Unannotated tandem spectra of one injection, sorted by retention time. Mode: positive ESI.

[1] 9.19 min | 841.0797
- 841.0858: 1000
- 839.1106: 248
- 838.5959: 217
- 838.0643: 142
- 822.0640: 130
- 821.5703: 297
- 821.0577: 586
- 820.5565: 508
- 791.5354: 167
- 337.1145: 128
- 229.1386: 149
- 203.1284: 296
- 117.0899: 171
- 87.0436: 812

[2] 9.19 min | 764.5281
- 764.5274: 1000
- 762.8738: 170
- 762.5356: 97
- 737.5056: 51
- 679.4574: 60
- 621.4161: 53
- 563.3759: 52
- 467.8130: 54
- 438.2903: 53
- 325.2229: 48
- 175.1354: 52
- 117.0897: 73
- 115.0767: 43
- 99.0796: 79

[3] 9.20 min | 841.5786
- 841.5800: 1000
- 839.6140: 179
- 839.0955: 126
- 838.6011: 201
- 821.0592: 222
- 820.5547: 134
- 797.5490: 73
- 792.0394: 92
- 365.1393: 64
- 337.1025: 106
- 229.1485: 58
- 203.1284: 68
- 175.1301: 59
- 87.0436: 353

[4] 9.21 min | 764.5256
- 764.5278: 1000
- 762.8782: 179
- 762.5398: 110
- 737.5013: 52
- 679.4660: 50
- 563.3849: 52
- 525.3536: 43
- 505.3382: 46
- 496.3268: 43
- 467.3045: 91
- 233.1770: 41
- 175.1325: 66
- 157.1248: 50
- 117.0892: 58

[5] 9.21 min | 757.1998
- 737.4972: 607
- 563.3708: 531
- 496.3286: 629
- 467.3147: 668
- 447.2921: 503
- 438.2867: 896
- 409.2706: 623
- 389.2539: 523
- 233.1769: 564
- 175.1312: 583
- 157.1211: 633
- 117.0889: 1000
- 99.0797: 512
- 81.0302: 529

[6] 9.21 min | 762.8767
- 762.8776: 1000
- 737.5001: 364
- 505.3384: 220
- 496.8384: 275
- 467.3085: 291
- 445.2320: 257
- 409.2681: 244
- 305.8747: 271
- 215.1454: 202
- 206.1429: 220
- 186.1244: 234
- 175.1353: 287
- 117.0892: 458
- 99.0807: 240

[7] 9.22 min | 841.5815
- 841.5744: 1000
- 839.9208: 95
- 839.6089: 176
- 839.0972: 182
- 821.5544: 173
- 821.0399: 143
- 820.5481: 356
- 791.5299: 92
- 417.2473: 103
- 338.1136: 97
- 337.1035: 158
- 200.1217: 101
- 117.0889: 88
- 87.0431: 386

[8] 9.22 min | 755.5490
- 737.5098: 466
- 679.4627: 487
- 563.3818: 487
- 496.8310: 604
- 496.3326: 695
- 467.3058: 574
- 447.2937: 630
- 438.2917: 684
- 409.2640: 534
- 233.1739: 558
- 175.1321: 454
- 157.1239: 600
- 117.0908: 1000
- 101.0953: 482

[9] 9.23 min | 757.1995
- 505.3338: 600
- 496.3304: 624
- 467.3084: 822
- 447.2934: 568
- 438.2916: 539
- 409.2645: 527
- 233.1728: 657
- 215.1454: 539
- 175.1331: 729
- 157.1207: 736
- 117.0904: 870
- 101.0955: 634
- 99.0796: 1000
- 87.0435: 594

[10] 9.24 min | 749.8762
- 679.4543: 278
- 621.4184: 242
- 505.3316: 274
- 233.1750: 606
- 175.1326: 739
- 166.1278: 322
- 157.1221: 249
- 137.1050: 202
- 117.0902: 1000
- 115.0764: 191
- 108.0859: 312
- 101.0950: 199
- 99.0802: 403
- 87.0443: 374

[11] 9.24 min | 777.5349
- 777.5345: 1000
- 775.5532: 176
- 775.0540: 152
- 774.5500: 57
- 773.8706: 51
- 235.1681: 55
- 231.1592: 51
- 214.1288: 48
- 206.1419: 79
- 175.1334: 82
- 157.1242: 54
- 117.0906: 63
- 101.0979: 89
- 87.0425: 75

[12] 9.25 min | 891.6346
- 889.6570: 938
- 795.5403: 223
- 621.4224: 336
- 505.3436: 251
- 389.2566: 333
- 331.2303: 251
- 273.1867: 487
- 264.1826: 231
- 244.1710: 333
- 233.1725: 833
- 215.1365: 274
- 175.1326: 875
- 117.0894: 1000
- 101.0955: 349

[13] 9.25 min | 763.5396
- 763.5397: 982
- 761.5508: 720
- 760.0425: 498
- 737.4935: 522
- 679.4522: 616
- 621.4146: 543
- 554.3687: 470
- 438.2901: 806
- 233.1767: 470
- 157.1204: 890
- 117.0888: 578
- 115.0728: 585
- 99.0786: 1000
- 81.0314: 470

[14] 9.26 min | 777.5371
- 777.5345: 1000
- 775.5618: 229
- 775.0549: 289
- 774.5878: 71
- 773.5266: 79
- 438.2870: 53
- 409.7634: 54
- 337.1096: 73
- 316.9921: 55
- 293.2019: 91
- 233.1718: 140
- 215.1428: 60
- 157.1220: 137
- 115.0720: 57

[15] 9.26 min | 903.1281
- 903.1271: 1000
- 901.6202: 117
- 901.1481: 80
- 900.6504: 182
- 900.1462: 155
- 899.6849: 35
- 795.5365: 21
- 621.4208: 28
- 505.3440: 19
- 447.2930: 31
- 360.2485: 22
- 244.1741: 20
- 233.1768: 29
- 117.0921: 21

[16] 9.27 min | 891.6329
- 889.6583: 696
- 795.5364: 527
- 679.4641: 311
- 621.4102: 302
- 505.3253: 333
- 447.3012: 293
- 389.2558: 369
- 331.2280: 356
- 244.1629: 459
- 215.1439: 511
- 186.1254: 599
- 175.1332: 1000
- 117.0902: 856
- 99.0802: 439

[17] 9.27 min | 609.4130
- 609.4166: 1000
- 606.5388: 38
- 563.3784: 61
- 545.3561: 42
- 545.3265: 36
- 505.3356: 42
- 273.1857: 77
- 267.1814: 52
- 244.1659: 77
- 175.1354: 38
- 157.1062: 38
- 117.0911: 106
- 115.0756: 47
- 81.0319: 54

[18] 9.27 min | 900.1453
- 900.1450: 1000
- 898.1784: 103
- 897.6700: 141
- 892.1520: 110
- 737.4980: 89
- 679.4594: 235
- 563.3756: 175
- 505.3352: 98
- 503.3120: 91
- 302.2054: 103
- 291.2228: 171
- 175.1307: 157
- 157.1191: 114
- 99.0803: 102

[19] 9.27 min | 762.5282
- 762.5179: 1000
- 760.5261: 264
- 760.0406: 254
- 737.5089: 165
- 679.4558: 191
- 525.3494: 171
- 505.3402: 251
- 496.3315: 166
- 467.3076: 170
- 267.1788: 164
- 175.1298: 218
- 157.1218: 301
- 117.0884: 220
- 99.0798: 306

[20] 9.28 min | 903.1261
- 903.1280: 1000
- 901.6175: 130
- 901.1520: 124
- 900.6502: 209
- 900.1484: 202
- 899.6667: 36
- 737.5022: 18
- 621.4333: 16
- 563.3769: 20
- 447.2945: 18
- 389.2463: 17
- 175.1331: 21
- 117.0915: 31
- 87.0427: 19

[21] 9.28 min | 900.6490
- 900.6498: 1000
- 899.1398: 208
- 891.6263: 123
- 853.5933: 117
- 795.5442: 154
- 738.4979: 125
- 679.4565: 205
- 621.4169: 157
- 563.3749: 206
- 505.3362: 182
- 447.2985: 203
- 389.2538: 112
- 233.1746: 121
- 117.0910: 138

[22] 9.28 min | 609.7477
- 609.7495: 1000
- 608.1369: 43
- 506.3332: 37
- 467.3024: 58
- 387.2461: 38
- 380.2491: 34
- 331.2103: 84
- 248.1732: 40
- 247.8270: 100
- 244.1667: 32
- 186.1246: 52
- 175.1333: 53
- 117.0912: 39
- 81.0314: 92

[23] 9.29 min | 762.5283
- 762.5286: 1000
- 760.5399: 279
- 760.0347: 185
- 737.5110: 169
- 679.4524: 197
- 505.3403: 212
- 496.3337: 141
- 438.2877: 271
- 409.2688: 175
- 175.1305: 227
- 157.1225: 140
- 117.0930: 214
- 99.0808: 174
- 87.0448: 138

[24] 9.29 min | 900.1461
- 900.1511: 1000
- 898.1757: 117
- 897.6619: 220
- 853.5788: 173
- 795.5459: 142
- 737.5090: 199
- 679.4619: 221
- 621.4150: 165
- 563.3924: 129
- 505.3385: 260
- 447.3001: 120
- 389.2468: 163
- 233.1723: 125
- 117.0918: 159

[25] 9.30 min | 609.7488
- 609.7499: 1000
- 602.0865: 34
- 505.3357: 37
- 447.2955: 40
- 331.2088: 36
- 273.1871: 48
- 267.1788: 34
- 248.1648: 64
- 233.1743: 54
- 215.1487: 51
- 175.1360: 34
- 117.0897: 79
- 87.0440: 39
- 81.0298: 47

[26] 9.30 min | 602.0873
- 563.3726: 500
- 447.2932: 1000
- 409.2672: 431
- 380.2430: 413
- 331.2151: 514
- 319.1872: 904
- 247.8292: 647
- 247.1588: 445
- 215.1451: 789
- 175.1353: 917
- 157.1049: 440
- 117.0904: 656
- 99.0785: 449
- 81.0305: 904

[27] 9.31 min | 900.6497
- 900.6466: 1000
- 898.6660: 97
- 898.1802: 131
- 897.6607: 135
- 795.5466: 101
- 737.5009: 163
- 679.4623: 174
- 621.4132: 123
- 563.3762: 104
- 505.3343: 139
- 447.2931: 128
- 233.1717: 108
- 175.1342: 108
- 117.0907: 159

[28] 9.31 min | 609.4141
- 609.4135: 1000
- 563.3792: 36
- 505.3329: 23
- 447.2890: 34
- 389.2545: 34
- 331.2125: 33
- 273.1892: 35
- 267.1705: 21
- 233.1736: 28
- 215.1451: 60
- 186.1257: 32
- 175.1326: 26
- 157.1222: 25
- 81.0306: 41

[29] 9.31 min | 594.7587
- 447.2931: 396
- 389.2469: 323
- 310.3120: 774
- 244.1636: 410
- 233.1753: 624
- 195.8026: 473
- 186.1241: 381
- 175.1332: 626
- 137.1046: 359
- 117.0897: 1000
- 108.0853: 427
- 99.0800: 447
- 87.0420: 580
- 81.0310: 490

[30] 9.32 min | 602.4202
- 600.0607: 524
- 563.3840: 486
- 505.3340: 585
- 447.2857: 595
- 438.2898: 483
- 389.2518: 925
- 365.1374: 469
- 273.1874: 1000
- 247.8330: 500
- 215.1483: 640
- 186.1246: 728
- 175.1345: 524
- 117.0891: 922
- 81.0319: 479

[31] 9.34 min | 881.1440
- 291.2180: 537
- 262.1955: 438
- 233.1745: 1000
- 204.1523: 243
- 175.1321: 927
- 166.1289: 215
- 157.1221: 388
- 137.1056: 237
- 117.0904: 984
- 115.0745: 245
- 108.0859: 263
- 101.0950: 311
- 99.0796: 260
- 87.0439: 223

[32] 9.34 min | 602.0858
- 599.3956: 629
- 505.3340: 666
- 467.3090: 802
- 447.2927: 1000
- 389.2534: 571
- 273.1852: 838
- 267.1808: 529
- 247.8301: 671
- 244.1681: 685
- 186.1227: 892
- 175.1322: 585
- 117.0880: 557
- 99.0802: 521
- 81.0305: 783

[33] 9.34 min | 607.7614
- 604.4150: 407
- 563.3781: 440
- 505.3357: 458
- 447.2877: 686
- 409.2648: 719
- 389.2448: 578
- 371.2443: 473
- 306.2079: 509
- 286.8554: 398
- 247.8299: 638
- 186.1242: 1000
- 117.0911: 826
- 99.0799: 698
- 81.0303: 452

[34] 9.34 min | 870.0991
- 870.1016: 635
- 850.5781: 111
- 850.0810: 176
- 849.5730: 223
- 594.2808: 265
- 593.2740: 1000
- 592.2689: 264
- 534.2586: 226
- 533.2576: 446
- 461.2302: 97
- 460.2200: 193
- 459.2185: 136
- 207.1264: 106
- 87.0428: 293

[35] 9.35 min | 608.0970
- 467.3070: 459
- 447.2907: 766
- 389.2484: 515
- 305.8719: 580
- 286.8571: 413
- 267.1814: 520
- 248.1650: 753
- 247.8294: 500
- 244.1643: 558
- 186.1234: 1000
- 175.1338: 592
- 117.0894: 671
- 99.0798: 459
- 81.0309: 531

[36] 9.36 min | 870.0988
- 870.1013: 866
- 850.0800: 151
- 849.5751: 303
- 594.2744: 354
- 593.2757: 1000
- 592.2695: 270
- 534.2562: 339
- 533.2526: 649
- 460.2195: 170
- 203.1236: 156
- 157.1234: 161
- 117.0900: 140
- 99.0800: 109
- 87.0433: 547

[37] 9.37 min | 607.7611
- 467.3083: 377
- 447.2960: 974
- 331.2098: 441
- 286.8588: 596
- 273.1819: 356
- 267.1759: 697
- 247.8286: 1000
- 244.1674: 499
- 233.1737: 383
- 215.1435: 702
- 186.1257: 406
- 175.1336: 705
- 157.1234: 438
- 117.0887: 470

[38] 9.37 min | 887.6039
- 887.6035: 1000
- 737.5057: 480
- 679.4633: 699
- 621.4203: 646
- 563.3792: 598
- 505.3376: 612
- 447.2933: 445
- 302.2090: 553
- 273.1875: 641
- 244.1662: 485
- 233.1734: 508
- 186.1257: 462
- 175.1335: 818
- 117.0908: 616

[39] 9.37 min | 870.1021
- 870.1041: 500
- 868.1291: 108
- 867.6219: 88
- 850.0806: 203
- 849.5779: 251
- 594.2818: 370
- 593.2777: 1000
- 592.2687: 367
- 534.2596: 114
- 533.2545: 488
- 460.2294: 155
- 459.2156: 173
- 117.0902: 111
- 87.0439: 504

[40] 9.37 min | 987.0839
- 904.6271: 100
- 904.1227: 198
- 903.6273: 478
- 903.1317: 795
- 902.6263: 1000

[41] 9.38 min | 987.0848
- 904.6231: 93
- 904.1272: 219
- 903.6327: 583
- 903.1277: 1000
- 902.6263: 946
- 902.1229: 37
- 901.6172: 31

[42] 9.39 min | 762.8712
- 737.5073: 546
- 563.3793: 543
- 505.3428: 423
- 496.3343: 722
- 447.2941: 533
- 438.2900: 1000
- 389.2503: 472
- 267.1758: 572
- 233.1765: 467
- 175.1313: 480
- 117.0909: 761
- 101.0954: 646
- 99.0804: 425
- 87.0433: 462

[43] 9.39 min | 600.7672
- 505.3379: 821
- 467.3159: 778
- 447.3007: 896
- 438.2843: 584
- 409.2679: 778
- 389.2539: 799
- 380.2462: 599
- 273.1854: 753
- 247.8277: 541
- 233.1777: 609
- 186.1231: 591
- 157.1044: 810
- 117.0913: 1000
- 81.0324: 986

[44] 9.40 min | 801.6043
- 801.6055: 1000
- 799.5603: 78
- 799.5173: 65
- 798.6387: 60
- 798.5745: 54
- 797.6035: 62
- 745.5312: 62
- 365.1408: 64
- 228.2019: 71
- 227.2017: 117
- 215.1451: 63
- 117.0919: 85
- 101.0712: 51
- 87.0428: 82

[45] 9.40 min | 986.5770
- 982.6272: 39
- 905.1382: 32
- 904.6197: 90
- 904.1274: 212
- 903.6267: 465
- 903.2416: 52
- 903.1255: 1000
- 903.0007: 31
- 902.6280: 1000
- 901.6234: 47
- 337.1014: 48

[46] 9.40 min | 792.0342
- 792.0394: 1000
- 789.5438: 336
- 789.0508: 381
- 788.5258: 158
- 747.4937: 129
- 676.4392: 108
- 446.2261: 113
- 275.2007: 110
- 227.2001: 438
- 175.1354: 165
- 157.1213: 242
- 117.0894: 139
- 99.0790: 147
- 87.0366: 105

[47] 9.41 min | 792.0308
- 792.0368: 1000
- 790.0615: 102
- 789.5591: 368
- 789.0526: 484
- 788.5504: 164
- 764.5269: 94
- 747.4987: 122
- 302.2111: 113
- 291.2164: 102
- 235.1594: 147
- 227.1931: 126
- 190.9035: 147
- 157.1212: 270
- 99.0791: 101

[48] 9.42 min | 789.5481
- 787.5532: 269
- 787.0524: 581
- 786.5778: 456
- 786.5228: 1000
- 786.0128: 822
- 785.5680: 315
- 763.0176: 191
- 748.5216: 195
- 747.4846: 275
- 445.2360: 218
- 190.9005: 208
- 157.1232: 191
- 117.0952: 248
- 87.0441: 245

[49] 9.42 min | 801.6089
- 801.6070: 1000
- 799.4897: 89
- 797.6590: 66
- 797.5488: 76
- 476.3454: 64
- 233.1803: 67
- 227.1993: 144
- 196.7630: 64
- 175.1331: 66
- 166.1287: 79
- 157.1205: 59
- 117.0938: 88
- 99.0796: 84
- 87.0448: 95

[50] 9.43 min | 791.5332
- 791.5373: 1000
- 789.5617: 203
- 789.0507: 359
- 788.6067: 84
- 787.5609: 77
- 768.5363: 163
- 351.2733: 55
- 235.1692: 65
- 227.1986: 81
- 206.1406: 102
- 190.9010: 84
- 157.1223: 211
- 117.0893: 108
- 99.0796: 155

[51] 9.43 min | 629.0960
- 629.0975: 1000
- 626.8530: 77
- 496.8203: 69
- 474.3192: 92
- 373.1030: 73
- 371.2331: 67
- 362.2000: 79
- 351.2229: 69
- 270.7142: 88
- 233.1773: 77
- 190.9014: 198
- 175.1276: 71
- 175.1073: 81
- 117.0889: 116

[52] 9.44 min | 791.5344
- 791.5331: 1000
- 789.5610: 257
- 789.0560: 149
- 788.1888: 54
- 787.5442: 89
- 769.0261: 61
- 748.4858: 78
- 365.1437: 53
- 337.1126: 51
- 235.1575: 62
- 175.1296: 51
- 157.1234: 172
- 99.0797: 79
- 81.0302: 81

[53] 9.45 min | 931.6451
- 931.6456: 1000
- 929.6747: 235
- 929.1679: 113
- 929.1125: 40
- 928.6476: 42
- 902.5942: 44
- 880.9240: 47
- 880.2679: 40
- 853.5993: 70
- 845.0826: 43
- 795.5332: 73
- 175.1283: 43
- 173.1137: 56
- 117.0903: 103

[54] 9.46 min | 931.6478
- 931.6482: 1000
- 929.6700: 154
- 929.1664: 108
- 928.6622: 44
- 893.6203: 20
- 795.5500: 20
- 738.4866: 18
- 621.4234: 20
- 389.2845: 18
- 389.2399: 18
- 337.1194: 38
- 244.1660: 20
- 175.1360: 63
- 117.0916: 24

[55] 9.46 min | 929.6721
- 929.6729: 1000
- 928.1675: 327
- 927.6766: 192
- 911.6539: 175
- 844.0462: 208
- 843.5601: 211
- 795.5435: 282
- 621.4274: 279
- 563.3687: 242
- 505.3375: 239
- 447.2927: 355
- 389.2507: 304
- 117.0913: 273
- 115.0740: 166

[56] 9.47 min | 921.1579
- 917.1293: 563
- 789.9894: 681
- 679.4568: 373
- 677.9738: 527
- 563.3810: 396
- 331.2284: 356
- 302.2107: 654
- 273.1863: 514
- 244.1647: 550
- 233.1743: 608
- 186.1256: 477
- 175.1329: 598
- 117.0906: 1000
- 115.0751: 606

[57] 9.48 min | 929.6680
- 929.6707: 1000
- 928.1618: 182
- 927.1847: 145
- 911.6389: 154
- 737.5089: 197
- 621.4238: 317
- 563.3748: 141
- 447.2884: 148
- 233.1742: 164
- 175.1332: 205
- 157.1016: 153
- 117.0917: 284
- 115.0759: 163
- 87.0422: 166

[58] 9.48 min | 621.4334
- 619.4562: 218
- 619.3658: 1000
- 619.0796: 163
- 618.7438: 250
- 447.2975: 237
- 409.2661: 235
- 371.2420: 243
- 302.2016: 182
- 267.1776: 577
- 244.1620: 178
- 233.1732: 159
- 117.0911: 381
- 99.0799: 169
- 81.0310: 207

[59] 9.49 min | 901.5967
- 901.5970: 1000
- 899.6173: 250
- 899.2783: 37
- 899.1152: 222
- 879.6095: 32
- 879.5792: 32
- 879.0974: 95
- 878.5928: 122
- 679.4694: 29
- 417.2484: 33
- 117.0908: 44
- 99.0796: 32
- 87.0439: 204
- 81.0299: 34

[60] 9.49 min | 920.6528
- 917.1257: 842
- 916.6167: 950
- 737.4987: 455
- 677.9718: 497
- 621.4186: 395
- 563.3773: 487
- 447.2944: 415
- 302.2099: 644
- 273.1844: 620
- 244.1648: 543
- 175.1336: 927
- 159.1373: 393
- 157.1209: 539
- 117.0908: 1000

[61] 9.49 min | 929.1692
- 929.1675: 1000
- 927.1917: 118
- 853.5858: 118
- 737.5066: 192
- 679.4622: 191
- 621.4177: 196
- 563.3637: 117
- 505.3307: 223
- 447.2930: 264
- 331.2128: 106
- 244.1642: 107
- 215.1485: 115
- 175.1338: 122
- 117.0897: 229

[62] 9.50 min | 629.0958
- 629.0971: 1000
- 621.4256: 41
- 563.3682: 26
- 467.3152: 36
- 325.2222: 32
- 313.1967: 29
- 267.1785: 55
- 247.8288: 33
- 215.1425: 24
- 186.1233: 55
- 117.0904: 61
- 101.0977: 24
- 99.0809: 37
- 81.0303: 35

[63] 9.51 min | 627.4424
- 627.4442: 651
- 625.5162: 490
- 621.4354: 733
- 563.3784: 663
- 505.3309: 533
- 447.2889: 627
- 389.2453: 404
- 380.2504: 647
- 331.2298: 475
- 247.8315: 588
- 186.1284: 510
- 175.1304: 392
- 117.0891: 1000
- 81.0298: 447

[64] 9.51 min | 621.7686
- 619.3710: 956
- 619.0726: 363
- 618.7523: 581
- 467.3104: 412
- 447.2948: 511
- 438.2904: 336
- 389.2516: 391
- 273.1826: 390
- 247.8298: 438
- 233.1747: 525
- 186.1247: 598
- 175.1313: 415
- 117.0908: 1000
- 81.0307: 478

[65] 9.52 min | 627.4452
- 621.4156: 544
- 563.3734: 737
- 505.3311: 652
- 438.2911: 656
- 389.2478: 672
- 331.2085: 456
- 305.8740: 475
- 267.1760: 903
- 215.1431: 544
- 186.1224: 548
- 175.1322: 688
- 157.1023: 467
- 117.0904: 1000
- 99.0817: 792

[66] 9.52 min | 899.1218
- 899.1274: 1000
- 897.1519: 199
- 896.6586: 199
- 895.6082: 178
- 879.6005: 193
- 879.1021: 364
- 878.6003: 464
- 842.2571: 274
- 841.9120: 249
- 841.6008: 238
- 203.1309: 172
- 200.1220: 189
- 175.1336: 169
- 87.0435: 758

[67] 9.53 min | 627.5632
- 621.5413: 551
- 563.4811: 455
- 447.3789: 586
- 438.3701: 465
- 389.3298: 645
- 325.2809: 453
- 306.2614: 443
- 286.9131: 465
- 267.2282: 846
- 215.1874: 639
- 186.1599: 1000
- 117.1147: 523
- 99.1006: 424
- 81.0467: 482

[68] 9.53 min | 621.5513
- 619.5307: 378
- 619.4854: 600
- 619.2009: 515
- 618.8687: 281
- 505.4325: 362
- 447.3792: 453
- 438.3694: 469
- 409.3429: 341
- 389.3204: 368
- 380.3159: 317
- 267.2280: 472
- 247.8783: 482
- 233.2199: 342
- 117.1124: 1000

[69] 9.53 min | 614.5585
- 612.5170: 164
- 611.5059: 229
- 389.3252: 229
- 233.2183: 424
- 215.1878: 449
- 186.1608: 252
- 175.1648: 521
- 166.1606: 336
- 157.1539: 222
- 117.1120: 1000
- 108.1060: 496
- 99.0990: 180
- 87.0607: 342
- 81.0453: 310

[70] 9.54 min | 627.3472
- 621.6597: 661
- 447.4620: 707
- 438.4562: 628
- 409.4222: 628
- 389.3961: 555
- 305.9873: 535
- 267.2807: 812
- 247.9214: 659
- 244.2576: 690
- 233.2650: 521
- 215.2255: 595
- 186.1937: 552
- 117.1347: 1000
- 99.1179: 477

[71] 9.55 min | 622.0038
- 619.6490: 530
- 619.5990: 1000
- 619.3183: 638
- 467.4879: 509
- 447.4604: 646
- 438.4560: 645
- 273.2888: 523
- 267.2790: 575
- 247.9244: 851
- 215.2266: 597
- 186.1940: 531
- 117.1360: 900
- 99.1180: 480
- 81.0626: 496

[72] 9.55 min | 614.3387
- 612.6322: 290
- 612.1349: 319
- 611.6343: 338
- 505.5261: 298
- 447.4668: 486
- 389.3938: 273
- 244.2609: 345
- 233.2626: 364
- 215.2328: 520
- 195.8777: 446
- 175.1996: 922
- 117.1354: 825
- 108.1267: 1000
- 87.0752: 505

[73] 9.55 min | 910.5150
- 475.4759: 175
- 349.3944: 245
- 291.3265: 363
- 262.3004: 474
- 233.2633: 806
- 204.2304: 442
- 175.1989: 703
- 159.1989: 191
- 157.1814: 172
- 137.1596: 349
- 117.1344: 1000
- 115.1185: 282
- 101.1351: 226
- 99.1189: 309

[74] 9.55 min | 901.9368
- 901.9440: 1000
- 900.3007: 54
- 899.9658: 290
- 899.6081: 35
- 899.4595: 215
- 879.9344: 56
- 879.4333: 105
- 878.9289: 69
- 849.9142: 32
- 843.2342: 33
- 815.3569: 32
- 475.4652: 41
- 200.2007: 34
- 87.0769: 179

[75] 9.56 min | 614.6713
- 612.1264: 288
- 389.3961: 343
- 273.2946: 227
- 233.2617: 517
- 215.2293: 343
- 195.8782: 233
- 186.1949: 309
- 175.1988: 433
- 137.1586: 556
- 117.1347: 1000
- 108.1273: 740
- 101.1343: 266
- 99.1199: 371
- 87.0766: 461

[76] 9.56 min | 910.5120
- 291.3254: 455
- 262.2929: 478
- 233.7669: 213
- 233.2610: 584
- 204.2322: 232
- 175.2004: 1000
- 159.2012: 266
- 157.1823: 306
- 117.1348: 706
- 115.1179: 347
- 108.1264: 221
- 101.1334: 301
- 99.1187: 365
- 87.0765: 343

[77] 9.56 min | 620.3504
- 563.5939: 400
- 505.5311: 462
- 447.4610: 745
- 438.4566: 504
- 409.4228: 805
- 389.3955: 601
- 273.2871: 418
- 267.2795: 428
- 247.9236: 1000
- 244.2590: 436
- 233.2606: 410
- 186.1939: 617
- 175.1998: 580
- 117.1352: 897

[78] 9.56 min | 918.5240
- 916.9728: 1000
- 737.7717: 406
- 679.7227: 605
- 621.6567: 641
- 563.5952: 424
- 505.5286: 495
- 302.3221: 557
- 273.2906: 658
- 244.2585: 458
- 215.2269: 458
- 175.1989: 466
- 117.1356: 884
- 101.1350: 402
- 99.1178: 425

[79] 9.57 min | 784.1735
- 784.1739: 1000
- 782.5133: 268
- 782.1884: 245
- 781.9277: 71
- 781.8495: 150
- 781.5142: 98
- 780.8677: 80
- 563.5860: 72
- 505.5276: 86
- 447.4573: 71
- 244.2555: 66
- 157.1821: 79
- 99.1207: 73
- 87.0772: 446

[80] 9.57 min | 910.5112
- 349.3943: 236
- 291.8331: 163
- 291.3271: 355
- 262.2971: 228
- 233.2646: 1000
- 204.2299: 173
- 175.1990: 864
- 166.1901: 170
- 117.1344: 715
- 115.1197: 372
- 108.1270: 319
- 101.1341: 335
- 99.1164: 349
- 87.0761: 355

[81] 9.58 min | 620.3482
- 505.5300: 1000
- 438.9586: 615
- 438.4561: 778
- 409.4190: 671
- 389.3997: 531
- 380.3903: 768
- 248.2582: 543
- 247.9246: 852
- 244.2594: 533
- 228.9049: 481
- 215.2281: 786
- 186.1952: 739
- 117.1352: 951
- 81.0629: 595

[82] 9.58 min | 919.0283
- 917.4707: 966
- 916.9709: 751
- 737.7827: 721
- 679.7220: 525
- 621.6552: 676
- 447.4634: 529
- 389.4157: 495
- 331.3555: 556
- 302.3223: 781
- 273.2894: 613
- 244.2592: 585
- 215.2263: 566
- 175.1998: 957
- 117.1351: 1000

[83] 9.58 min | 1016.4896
- 934.0029: 104
- 933.5062: 275
- 933.0049: 727
- 932.5037: 998
- 932.0009: 1000
- 931.4881: 67
- 931.0096: 42
- 365.2805: 31
- 337.2313: 36

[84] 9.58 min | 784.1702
- 784.1746: 1000
- 782.5078: 212
- 782.1736: 219
- 781.8367: 160
- 781.5040: 192
- 737.7725: 96
- 622.6703: 70
- 438.4496: 68
- 409.4198: 66
- 276.9492: 81
- 175.2023: 75
- 117.1364: 184
- 115.1194: 104
- 87.0797: 97

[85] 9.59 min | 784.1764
- 784.1704: 1000
- 782.5264: 337
- 782.1750: 391
- 781.8417: 359
- 781.5060: 195
- 780.5302: 77
- 497.5323: 70
- 438.4517: 82
- 325.3407: 73
- 233.2666: 70
- 200.1948: 65
- 117.1327: 82
- 99.1166: 114
- 87.0770: 100

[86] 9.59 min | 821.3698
- 821.3749: 1000
- 819.3903: 95
- 818.8831: 166
- 818.3937: 264
- 765.8139: 89
- 765.4855: 175
- 765.1482: 153
- 764.8192: 360
- 764.4891: 379
- 525.5656: 77
- 337.2294: 108
- 175.1993: 233
- 157.1798: 86
- 101.1334: 101

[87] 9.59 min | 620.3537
- 563.5953: 475
- 505.5308: 574
- 467.4872: 521
- 447.4607: 606
- 409.4225: 652
- 389.4013: 815
- 380.3901: 504
- 267.2795: 760
- 247.9240: 1000
- 233.2636: 602
- 186.1955: 666
- 117.1355: 885
- 99.1179: 747
- 81.0625: 728

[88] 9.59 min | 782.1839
- 782.1783: 934
- 779.8616: 375
- 779.8124: 639
- 737.7667: 370
- 603.6473: 291
- 563.5925: 379
- 503.5077: 286
- 447.4599: 291
- 344.6956: 401
- 337.2323: 529
- 215.2280: 418
- 157.1859: 410
- 117.1381: 476
- 87.0762: 1000

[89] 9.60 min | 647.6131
- 647.6046: 156
- 645.7214: 39
- 338.2313: 92
- 337.2324: 1000
- 337.1630: 32
- 117.1349: 50

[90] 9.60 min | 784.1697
- 784.1707: 1000
- 782.5148: 277
- 782.1802: 237
- 781.8422: 212
- 781.5030: 211
- 679.7162: 50
- 467.9918: 47
- 445.4055: 48
- 186.1873: 54
- 175.1981: 58
- 157.1854: 72
- 117.1368: 71
- 99.1170: 77
- 87.0772: 147

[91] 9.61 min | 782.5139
- 782.5148: 1000
- 780.8782: 384
- 780.8210: 356
- 780.5121: 293
- 779.8107: 630
- 699.7585: 289
- 621.6633: 625
- 603.6431: 313
- 583.6078: 356
- 467.4940: 471
- 409.9176: 313
- 255.2560: 293
- 117.1376: 721
- 87.0773: 481

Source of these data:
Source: Homo sapiens
Mass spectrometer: maXis
Study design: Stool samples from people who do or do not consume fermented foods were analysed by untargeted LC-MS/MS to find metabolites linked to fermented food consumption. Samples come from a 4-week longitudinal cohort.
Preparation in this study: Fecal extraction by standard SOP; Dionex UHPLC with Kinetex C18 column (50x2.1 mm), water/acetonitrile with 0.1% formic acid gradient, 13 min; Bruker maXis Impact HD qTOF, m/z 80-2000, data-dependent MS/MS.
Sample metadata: material: feces
Project: Danone fermentation study
Keywords: fecal, fermentation, fermented foods
